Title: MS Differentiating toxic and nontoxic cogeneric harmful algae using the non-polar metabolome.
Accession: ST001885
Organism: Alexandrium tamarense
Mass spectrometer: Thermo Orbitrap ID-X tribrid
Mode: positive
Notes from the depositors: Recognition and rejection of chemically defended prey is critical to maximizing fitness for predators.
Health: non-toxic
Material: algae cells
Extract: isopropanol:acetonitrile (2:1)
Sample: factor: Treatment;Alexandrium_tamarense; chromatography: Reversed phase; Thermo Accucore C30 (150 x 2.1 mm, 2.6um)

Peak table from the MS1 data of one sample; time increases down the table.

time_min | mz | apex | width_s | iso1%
4.31 | 827.599 | 4.4e5 | 4 | 46
4.33 | 716.523 | 1.4e6 | 6 | 40
4.33 | 694.505 | 6.5e5 | 4 | -
4.33 | 716.487 | 3.8e5 | 3 | 34
4.35 | 668.619 | 7.5e5 | 4 | 39
4.35 | 1398.991 | 4.2e5 | 3 | 36
4.36 | 828.635 | 2.6e6 | 5 | 54
4.36 | 416.373 | 5.3e5 | 21 | -
4.36 | 778.619 | 4.1e5 | 5 | 46
4.37 | 492.405 | 8.1e5 | 13 | -
4.37 | 439.462 | 3.3e5 | 6 | -
4.38 | 478.389 | 1.6e6 | 18 | 31
4.38 | 718.541 | 8.6e5 | 4 | 63
4.38 | 800.619 | 8.6e5 | 4 | 49
4.39 | 757.552 | 3.0e6 | 5 | 46
4.39 | 1448.003 | 2.3e6 | 4 | 103
4.39 | 751.470 | 1.7e6 | 5 | 46
4.39 | 935.553 | 8.2e5 | 6 | 71
4.39 | 814.635 | 7.8e5 | 4 | 44
4.39 | 803.483 | 5.6e5 | 6 | 63
4.39 | 677.583 | 4.4e5 | 5 | 61
4.39 | 837.553 | 3.4e5 | 5 | 67
4.40 | 715.566 | 2.5e6 | 6 | 44
4.40 | 713.514 | 2.2e6 | 4 | 47
4.40 | 385.274 | 1.7e6 | 4 | 29
4.40 | 695.504 | 8.0e5 | 4 | 36
4.40 | 786.603 | 4.2e5 | 4 | 60
4.40 | 744.556 | 3.9e5 | 5 | -
4.41 | 774.548 | 4.4e5 | 4 | -
4.41 | 1297.956 | 2.1e6 | 4 | 84
4.41 | 698.539 | 1.2e6 | 5 | 43
4.41 | 919.558 | 4.6e5 | 6 | -
4.41 | 1303.021 | 4.2e5 | 4 | 80
4.41 | 1443.048 | 3.8e5 | 3 | 105
4.41 | 509.504 | 3.4e5 | 5 | -
4.41 | 626.478 | 3.4e5 | 9 | 48
4.42 | 592.650 | 1.0e6 | 4 | 42
4.42 | 1325.003 | 8.9e5 | 4 | 84
4.42 | 1002.739 | 6.7e5 | 4 | 66
4.42 | 844.666 | 5.3e5 | 4 | 51
4.42 | 1016.755 | 4.4e5 | 4 | 90
4.42 | 653.436 | 3.5e5 | 3 | 56
4.43 | 563.467 | 2.3e6 | 6 | 34
4.43 | 391.284 | 2.3e6 | 31 | -
4.43 | 608.525 | 2.2e6 | 5 | 38
4.43 | 545.456 | 1.9e6 | 6 | 38
4.43 | 932.661 | 1.3e6 | 3 | 56
4.43 | 371.316 | 1.1e6 | 32 | 27
4.43 | 965.600 | 8.4e5 | 5 | 72
4.43 | 635.572 | 8.3e5 | 4 | -
4.43 | 677.619 | 6.7e5 | 4 | 49
4.43 | 540.535 | 4.8e5 | 7 | -
4.43 | 578.536 | 4.6e5 | 6 | 37
4.43 | 960.692 | 4.5e5 | 4 | 50
4.44 | 1147.909 | 3.1e6 | 4 | 78
4.44 | 691.635 | 3.4e5 | 4 | 39
4.45 | 569.435 | 1.6e6 | 5 | 56
4.45 | 761.677 | 1.5e6 | 6 | 63
4.45 | 848.624 | 5.0e5 | 2 | 54
4.45 | 656.540 | 4.0e5 | 4 | 56
4.46 | 766.559 | 3.2e6 | 4 | 40
4.46 | 920.697 | 9.9e5 | 4 | 57
4.46 | 774.573 | 5.8e5 | 4 | 62
4.46 | 601.423 | 4.5e5 | 6 | 58
4.46 | 809.589 | 3.3e5 | 6 | -
4.47 | 494.566 | 1.3e6 | 4 | 38
4.47 | 1174.956 | 1.3e6 | 5 | 80
4.47 | 369.352 | 1.2e6 | 6 | 27
4.47 | 733.645 | 1.0e6 | 5 | 53
4.47 | 335.258 | 5.7e5 | 6 | -
4.47 | 577.519 | 4.1e5 | 5 | -
4.47 | 941.527 | 3.9e5 | 4 | 86
4.47 | 749.533 | 3.7e5 | 4 | 46
4.48 | 771.573 | 1.8e6 | 4 | 41
4.48 | 819.513 | 7.1e5 | 3 | 44
4.48 | 1180.021 | 6.9e5 | 4 | 82
4.48 | 1365.055 | 6.8e5 | 4 | 84
4.48 | 706.541 | 5.6e5 | 9 | 58
4.48 | 607.504 | 5.4e5 | 3 | 33
4.48 | 848.625 | 5.4e5 | 2 | 51
4.48 | 691.562 | 4.7e5 | 4 | 36
4.48 | 818.571 | 4.0e5 | 3 | -
4.48 | 634.552 | 3.4e5 | 4 | -
4.49 | 656.525 | 2.8e6 | 3 | 39
4.49 | 661.480 | 8.6e5 | 3 | 40
4.49 | 1567.116 | 6.5e5 | 4 | 75
4.49 | 611.465 | 5.7e5 | 3 | -
4.49 | 554.493 | 5.1e5 | 4 | 42
4.49 | 1098.714 | 4.9e5 | 5 | 77
4.49 | 1203.007 | 4.2e5 | 3 | 43
4.49 | 1046.744 | 3.9e5 | 4 | 100
4.49 | 338.342 | 3.7e5 | 29 | -
4.49 | 1202.003 | 3.3e5 | 3 | -
4.50 | 606.509 | 1.2e6 | 4 | 35
4.50 | 851.564 | 7.0e5 | 3 | 49
4.50 | 1197.924 | 6.9e5 | 3 | 68
4.50 | 592.494 | 4.4e5 | 3 | -
4.50 | 1099.674 | 4.3e5 | 6 | 57
4.50 | 872.603 | 3.8e5 | 6 | 63
4.50 | 862.653 | 3.7e5 | 5 | -
4.50 | 678.509 | 3.4e5 | 3 | 51
4.50 | 1204.750 | 3.3e5 | 6 | 95
4.51 | 846.609 | 1.1e6 | 4 | 38
4.52 | 668.525 | 9.0e5 | 5 | 52
4.52 | 683.543 | 9.0e5 | 2 | -
4.52 | 1224.971 | 8.6e5 | 3 | 110
4.52 | 657.520 | 8.1e5 | 7 | 53
4.52 | 618.509 | 5.1e5 | 4 | 39
4.52 | 1195.908 | 3.5e5 | 3 | 75
4.53 | 1221.924 | 2.1e6 | 6 | 90
4.53 | 651.439 | 1.8e6 | 7 | 46
4.53 | 311.237 | 6.2e5 | 5 | -
4.53 | 173.449 | 5.4e5 | 8 | -
4.53 | 725.518 | 5.2e5 | 6 | 47
4.53 | 687.496 | 3.8e5 | 5 | 52
4.53 | 595.472 | 2.6e6 | 5 | 38
4.53 | 682.541 | 2.3e6 | 5 | 57
4.53 | 385.274 | 7.8e5 | 6 | -
4.53 | 313.274 | 7.5e5 | 5 | 27
4.53 | 569.456 | 7.4e5 | 4 | 44
4.54 | 850.617 | 2.9e6 | 5 | 58
4.54 | 720.562 | 2.5e6 | 4 | 42
4.54 | 173.448 | 7.3e5 | 6 | -
4.54 | 1243.988 | 5.3e5 | 4 | 41
4.54 | 1216.969 | 3.2e5 | 2 | 104
4.55 | 750.586 | 1.1e6 | 4 | 45
4.55 | 1463.092 | 6.2e5 | 3 | 89
4.55 | 660.577 | 6.0e5 | 3 | 46
4.55 | 587.467 | 5.8e5 | 6 | 44
4.56 | 848.588 | 1.7e6 | 4 | 43
4.56 | 1250.950 | 5.2e5 | 6 | -
4.57 | 1242.984 | 4.5e5 | 5 | -
4.57 | 703.452 | 4.4e5 | 7 | 60
4.57 | 1037.929 | 3.2e5 | 3 | -
4.58 | 921.574 | 8.7e5 | 4 | 55
4.59 | 469.509 | 4.1e5 | 5 | 37
4.60 | 636.577 | 5.8e5 | 6 | -
4.60 | 756.598 | 3.6e5 | 4 | -
4.60 | 1142.771 | 3.5e5 | 3 | 56
4.60 | 1364.008 | 3.4e5 | 4 | 102
4.61 | 610.184 | 1.6e6 | 4 | 41
4.61 | 808.666 | 3.7e5 | 4 | 68
4.62 | 717.651 | 1.3e6 | 4 | 50
4.62 | 774.609 | 9.4e5 | 4 | 43
4.62 | 1273.956 | 3.4e5 | 3 | 87
4.63 | 1129.685 | 2.6e6 | 6 | 69
4.63 | 780.635 | 1.5e6 | 4 | 47
4.63 | 754.619 | 1.5e6 | 6 | 53
4.63 | 684.556 | 9.6e5 | 5 | 47
4.63 | 511.556 | 7.4e5 | 6 | 40
4.63 | 525.572 | 4.9e5 | 6 | 30
4.63 | 644.525 | 4.5e5 | 5 | 41
4.64 | 661.480 | 1.5e6 | 6 | 49
4.65 | 756.556 | 2.5e6 | 6 | 60
4.65 | 784.588 | 7.7e5 | 5 | 56
4.66 | 632.525 | 2.6e6 | 4 | 43
4.66 | 436.342 | 1.2e6 | 15 | 30
4.66 | 761.512 | 7.9e5 | 5 | 61
4.66 | 797.589 | 5.9e5 | 5 | 55
4.66 | 759.567 | 4.7e5 | 4 | 41
4.66 | 660.556 | 3.5e5 | 4 | 59
4.66 | 925.533 | 3.2e5 | 6 | 74
4.67 | 737.512 | 2.7e6 | 5 | 57
4.67 | 760.588 | 2.7e6 | 4 | 53
4.67 | 958.734 | 3.2e5 | 6 | 59
4.68 | 450.467 | 1.5e6 | 5 | 32
4.68 | 637.480 | 8.4e5 | 5 | 42
4.68 | 537.572 | 3.7e5 | 4 | 37
4.69 | 550.629 | 1.7e6 | 5 | 43
4.70 | 413.266 | 6.2e5 | 13 | -
4.71 | 649.588 | 2.1e6 | 4 | 48
4.71 | 705.651 | 9.1e5 | 4 | 47
4.71 | 1230.035 | 6.2e5 | 3 | 89
4.71 | 1208.053 | 5.3e5 | 3 | 71
4.71 | 691.599 | 3.8e5 | 5 | 40
4.71 | 648.568 | 3.2e5 | 5 | 40
4.72 | 1138.956 | 1.9e6 | 3 | 73
4.72 | 691.635 | 1.6e6 | 4 | 52
4.72 | 949.605 | 1.1e6 | 4 | 59
4.72 | 694.619 | 5.6e5 | 6 | 44
4.72 | 958.677 | 4.9e5 | 5 | -
4.72 | 495.441 | 4.5e5 | 4 | 37
4.72 | 568.509 | 4.3e5 | 4 | 37
4.72 | 907.522 | 4.0e5 | 4 | 82
4.72 | 919.558 | 3.4e5 | 5 | 55
4.73 | 1047.878 | 2.8e6 | 4 | 81
4.73 | 530.478 | 9.3e5 | 3 | 33
4.73 | 392.288 | 6.3e5 | 34 | -
4.74 | 1076.635 | 7.4e5 | 6 | 72
4.74 | 1028.755 | 4.1e5 | 5 | 68
4.75 | 1027.654 | 1.1e6 | 5 | 70
4.75 | 987.904 | 7.4e5 | 3 | 66
4.75 | 1057.663 | 6.7e5 | 7 | 27
4.75 | 942.739 | 5.3e5 | 8 | 70
4.75 | 1057.001 | 4.6e5 | 3 | 62
4.76 | 556.605 | 9.0e5 | 2 | -
4.76 | 780.575 | 7.7e5 | 5 | 43
4.76 | 1123.909 | 6.4e5 | 3 | 68
4.76 | 590.535 | 4.1e5 | 4 | -
4.77 | 475.460 | 1.8e6 | 5 | 24
4.77 | 497.515 | 1.3e6 | 4 | 37
4.77 | 843.755 | 1.2e6 | 4 | 54
4.77 | 993.053 | 9.0e5 | 4 | 58
4.77 | 775.692 | 6.3e5 | 6 | 49
4.77 | 830.651 | 5.8e5 | 4 | 51
4.77 | 511.531 | 5.8e5 | 4 | 30
4.78 | 498.536 | 2.7e6 | 5 | 37
4.78 | 777.549 | 1.2e6 | 4 | 49
4.78 | 526.567 | 1.1e6 | 4 | 44
4.78 | 1117.984 | 9.0e5 | 3 | 76
4.78 | 1063.935 | 8.6e5 | 4 | 75
4.78 | 1041.953 | 6.7e5 | 4 | 85
4.78 | 665.514 | 5.1e5 | 5 | 54
4.78 | 789.564 | 5.1e5 | 4 | 42
4.78 | 571.472 | 5.0e5 | 4 | 47
4.78 | 617.550 | 4.6e5 | 4 | 47
4.78 | 568.614 | 4.0e5 | 4 | 38
4.78 | 709.552 | 3.9e5 | 4 | -
4.78 | 837.553 | 3.3e5 | 6 | -
4.78 | 627.439 | 3.2e5 | 5 | 52
4.79 | 634.541 | 9.4e5 | 4 | 46
4.79 | 589.483 | 8.4e5 | 4 | 47
4.79 | 811.546 | 5.4e5 | 6 | 37
4.79 | 688.551 | 4.0e5 | 4 | 66
4.79 | 898.656 | 3.2e5 | 5 | -
4.80 | 786.601 | 1.9e6 | 5 | 54
4.80 | 1199.940 | 1.1e6 | 4 | 79
4.80 | 1275.971 | 8.8e5 | 4 | 84
4.80 | 703.470 | 5.6e5 | 4 | 40
4.81 | 566.598 | 7.7e5 | 3 | 36
4.81 | 1203.029 | 7.2e5 | 2 | 84
4.81 | 940.724 | 4.9e5 | 4 | 61
4.81 | 618.509 | 3.4e5 | 4 | 51
4.82 | 1583.144 | 6.8e5 | 3 | 105
4.82 | 580.614 | 6.5e5 | 4 | 30
4.82 | 616.551 | 5.6e5 | 5 | -
4.83 | 1344.987 | 1.1e6 | 3 | 87
4.83 | 1349.942 | 8.8e5 | 3 | 76
4.83 | 1268.956 | 8.2e5 | 4 | 83
4.83 | 637.480 | 6.1e5 | 6 | 66
4.84 | 767.584 | 3.0e6 | 7 | 12
4.84 | 1273.911 | 2.0e6 | 3 | 77
4.84 | 722.527 | 1.1e6 | 7 | -
4.84 | 173.448 | 6.8e5 | 4 | -
4.84 | 791.549 | 5.9e5 | 7 | 39
4.84 | 793.609 | 4.4e5 | 6 | -
4.84 | 1012.764 | 3.3e5 | 4 | -
4.85 | 747.662 | 2.4e6 | 6 | 50
4.85 | 1398.989 | 1.4e6 | 5 | 110
4.85 | 1141.940 | 1.3e6 | 4 | 84
4.85 | 1294.971 | 8.4e5 | 3 | 66
4.85 | 694.496 | 6.4e5 | 7 | 43
4.85 | 607.380 | 5.9e5 | 3 | -
4.85 | 752.661 | 5.3e5 | 4 | -
4.85 | 1325.901 | 3.6e5 | 4 | 78
4.86 | 1369.938 | 1.0e6 | 4 | -
4.86 | 706.496 | 6.5e5 | 4 | -
4.86 | 1385.978 | 4.3e5 | 2 | 65
4.86 | 907.685 | 3.9e5 | 4 | 54
4.87 | 1299.927 | 1.1e6 | 4 | 86
4.87 | 792.606 | 7.2e5 | 7 | -
4.87 | 723.531 | 6.4e5 | 5 | 31
4.87 | 1070.757 | 3.5e5 | 4 | 81
4.87 | 721.507 | 1.0e6 | 6 | 57
4.88 | 707.491 | 3.2e6 | 7 | 44
4.88 | 906.682 | 5.0e5 | 5 | -
4.88 | 1425.974 | 4.7e5 | 2 | -
4.88 | 701.410 | 3.6e5 | 4 | 68
4.89 | 808.630 | 5.3e5 | 4 | 49
4.90 | 722.511 | 3.8e5 | 3 | -
4.91 | 763.527 | 7.2e5 | 4 | -
4.91 | 1106.823 | 3.2e5 | 4 | -
4.92 | 732.556 | 7.6e5 | 5 | 58
4.93 | 560.467 | 3.6e5 | 4 | 36
4.93 | 1032.729 | 3.3e5 | 4 | 58
4.94 | 1156.838 | 4.5e5 | 4 | 70
4.95 | 814.619 | 7.1e5 | 3 | 53
4.95 | 778.559 | 6.1e5 | 6 | 54
4.95 | 731.666 | 3.8e5 | 4 | 51
4.96 | 1054.771 | 3.2e5 | 4 | 70
4.97 | 436.342 | 1.5e6 | 16 | -
4.97 | 492.405 | 7.1e5 | 21 | -
4.97 | 810.703 | 4.7e5 | 6 | 50
4.97 | 479.392 | 4.6e5 | 6 | -
4.97 | 405.213 | 4.3e5 | 16 | -
4.97 | 547.472 | 4.1e5 | 4 | 33
4.98 | 587.465 | 3.1e6 | 4 | 37
4.98 | 1151.940 | 8.7e5 | 3 | 74
4.99 | 907.713 | 7.9e5 | 4 | 63
4.99 | 794.651 | 3.4e5 | 5 | 51
4.99 | 479.493 | 1.8e6 | 5 | 33
4.99 | 580.614 | 7.9e5 | 6 | 39
5.00 | 656.525 | 1.6e6 | 6 | 50
5.00 | 566.598 | 1.3e6 | 6 | 36
5.00 | 826.557 | 7.5e5 | 5 | 51
5.00 | 416.373 | 5.1e5 | 17 | -
5.01 | 687.496 | 1.8e6 | 4 | 46
5.01 | 770.651 | 1.5e6 | 4 | 49
5.01 | 661.480 | 9.0e5 | 6 | 42
5.01 | 710.572 | 6.1e5 | 4 | 55
5.01 | 437.345 | 4.2e5 | 9 | 16
5.01 | 848.539 | 4.0e5 | 6 | 47
5.05 | 735.727 | 1.1e6 | 4 | 52
5.07 | 706.635 | 3.5e5 | 5 | 57
5.08 | 692.619 | 5.3e5 | 4 | 47
5.08 | 684.556 | 3.4e5 | 9 | 57
5.09 | 637.480 | 2.0e6 | 5 | 39
5.09 | 478.389 | 1.5e6 | 16 | 31
5.09 | 588.499 | 5.4e5 | 7 | 44
5.10 | 660.556 | 4.9e5 | 5 | 39
5.10 | 868.745 | 3.6e5 | 7 | 52
5.10 | 630.546 | 3.3e5 | 6 | -
5.11 | 393.298 | 4.0e5 | 18 | -
5.11 | 437.345 | 3.7e5 | 5 | -
5.11 | 413.266 | 8.8e5 | 19 | -
5.11 | 696.650 | 4.7e5 | 4 | 39
5.13 | 705.614 | 4.2e5 | 6 | 54
5.14 | 1006.771 | 3.3e5 | 4 | 76
5.15 | 800.617 | 6.5e5 | 4 | 39
5.15 | 572.525 | 4.0e5 | 4 | -
5.16 | 620.682 | 4.2e5 | 6 | 43
5.18 | 814.619 | 6.4e5 | 3 | -
5.18 | 658.541 | 5.9e5 | 9 | 45
5.18 | 693.578 | 3.9e5 | 4 | 43
5.19 | 784.588 | 7.2e5 | 5 | 50
5.19 | 663.454 | 4.4e5 | 6 | 55
5.19 | 789.543 | 3.7e5 | 3 | 51
5.20 | 921.701 | 3.2e5 | 3 | -
5.21 | 761.677 | 1.0e6 | 6 | 59
5.21 | 1263.737 | 8.1e5 | 4 | 70
5.21 | 926.786 | 4.0e5 | 4 | 51
5.22 | 625.643 | 3.2e5 | 2 | -
5.23 | 741.575 | 1.3e6 | 4 | 47
5.23 | 1056.786 | 7.3e5 | 4 | 78
5.23 | 1070.802 | 5.2e5 | 4 | 59
5.23 | 582.593 | 9.9e5 | 4 | 39
5.23 | 1014.739 | 4.9e5 | 4 | 63
5.23 | 655.538 | 4.4e5 | 4 | 33
5.23 | 764.640 | 4.0e5 | 4 | 46
5.24 | 624.640 | 2.3e6 | 4 | 36
5.24 | 638.656 | 1.8e6 | 4 | 46
5.24 | 794.591 | 9.3e5 | 3 | 46
5.24 | 590.514 | 4.5e5 | 6 | -
5.24 | 566.514 | 4.2e5 | 3 | -
5.25 | 1068.669 | 2.0e6 | 4 | 78
5.25 | 986.708 | 9.1e5 | 5 | 52
5.25 | 928.663 | 8.8e5 | 4 | 75
5.25 | 681.468 | 5.9e5 | 3 | 52
5.25 | 633.556 | 5.5e5 | 4 | 47
5.25 | 538.483 | 3.8e5 | 3 | -
5.25 | 521.456 | 3.3e5 | 3 | -
5.26 | 636.556 | 2.2e6 | 4 | 48
5.26 | 629.454 | 9.2e5 | 3 | 35
5.26 | 313.274 | 7.6e5 | 4 | -
5.26 | 1199.016 | 6.8e5 | 3 | 71
5.26 | 562.483 | 6.0e5 | 3 | 35
5.27 | 573.488 | 3.0e6 | 3 | 34
5.27 | 794.591 | 7.4e5 | 3 | 58
5.27 | 335.258 | 7.1e5 | 4 | 29
5.27 | 1587.134 | 5.0e5 | 4 | 100
5.27 | 652.532 | 4.8e5 | 4 | 30
5.28 | 1545.087 | 8.7e5 | 4 | 113
5.28 | 1815.212 | 8.4e5 | 4 | 121
5.28 | 982.627 | 6.0e5 | 9 | 81
5.29 | 173.448 | 6.0e5 | 14 | -
5.29 | 1092.807 | 4.4e5 | 5 | 74
5.30 | 1500.029 | 2.4e6 | 4 | 95
5.30 | 792.575 | 1.5e6 | 4 | 42
5.30 | 954.595 | 1.5e6 | 7 | -
5.30 | 1482.018 | 1.1e6 | 4 | 100
5.30 | 933.516 | 6.7e5 | 6 | -
5.30 | 1013.659 | 5.5e5 | 7 | 52
5.30 | 1055.656 | 5.3e5 | 5 | 46
5.30 | 956.601 | 4.2e5 | 4 | 30
5.30 | 953.575 | 3.3e5 | 8 | -
5.30 | 1682.533 | 3.3e5 | 4 | -
5.31 | 894.528 | 1.8e6 | 6 | 35
5.31 | 1012.663 | 1.7e6 | 6 | 24
5.31 | 522.597 | 5.7e5 | 5 | -
5.31 | 1817.060 | 5.0e5 | 4 | -
5.31 | 888.572 | 4.6e5 | 6 | 50
5.31 | 1024.673 | 4.2e5 | 5 | 78
5.31 | 799.605 | 3.2e5 | 6 | -
5.32 | 1088.833 | 8.0e5 | 5 | 74
5.32 | 1142.823 | 6.8e5 | 4 | 88
5.32 | 1905.172 | 6.6e5 | 6 | 167
5.32 | 934.520 | 6.4e5 | 6 | -
5.32 | 1865.129 | 6.0e5 | 4 | 51
5.32 | 532.439 | 5.4e5 | 4 | 45
5.32 | 928.723 | 4.6e5 | 8 | 60
5.33 | 998.648 | 2.2e6 | 5 | -
5.33 | 1840.049 | 1.3e6 | 4 | 163
5.33 | 659.572 | 7.6e5 | 5 | 60
5.33 | 882.546 | 3.8e5 | 7 | -
5.33 | 1919.188 | 3.3e5 | 4 | 147
5.34 | 634.541 | 2.2e6 | 5 | 45
5.34 | 1727.121 | 2.1e6 | 4 | 128
5.34 | 955.598 | 8.9e5 | 7 | -
5.34 | 887.569 | 8.2e5 | 7 | -
5.34 | 1863.125 | 4.4e5 | 4 | 147
